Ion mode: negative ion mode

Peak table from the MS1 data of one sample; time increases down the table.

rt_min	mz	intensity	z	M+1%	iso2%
3.52	975.382	1.5e1	-	-	-
3.52	144.045	1.5e1	-	-	-
3.53	784.142	5.3e1	-	-	-
3.53	385.109	5.3e1	-	-	-
3.53	429.138	3.5e1	-	-	-
3.53	1217.428	1.3e1	-	-	-
3.54	624.146	7.1e1	-	-	-
3.54	175.057	1.9e1	-	-	-
3.55	293.123	7.8e1	-	-	-
3.55	680.215	6.3e1	-	-	-
3.56	408.125	4.5e1	-	-	-
3.56	135.044	1.7e1	-	-	-
3.57	455.097	7.7e1	-	-	-
3.57	523.075	2.9e1	-	-	-
3.58	449.206	2.5e1	-	-	-
3.59	444.093	3.0e1	-	-	-
3.59	111.008	2.4e1	-	-	-
3.59	1216.408	2.1e1	2	95	-
3.59	1376.996	1.9e1	-	-	-
3.59	337.103	5.1e1	-	-	-
3.59	175.061	2.2e1	-	-	-
3.60	609.143	5.6e1	-	-	-
3.61	463.046	4.1e1	-	-	-
3.61	785.164	2.0e1	-	-	-
3.62	448.053	6.3e1	-	-	-
3.62	462.043	6.0e1	-	-	-
3.62	497.121	3.6e1	-	-	-
3.63	494.097	2.1e1	-	-	-
3.64	183.015	1.7e1	-	-	-
3.64	1537.508	2.3e1	-	-	-
3.64	281.073	1.1e1	-	-	-
3.66	183.019	1.5e1	-	-	-
3.67	719.237	2.3e1	-	-	-
3.68	684.262	4.3e1	-	-	-
3.68	102.950	2.0e1	-	-	-
3.69	455.106	8.1e1	-	-	-
3.69	510.094	6.9e1	-	-	-
3.69	137.009	4.8e1	-	-	-
3.70	146.060	1.6e1	-	-	-
3.73	763.161	2.3e1	-	-	-
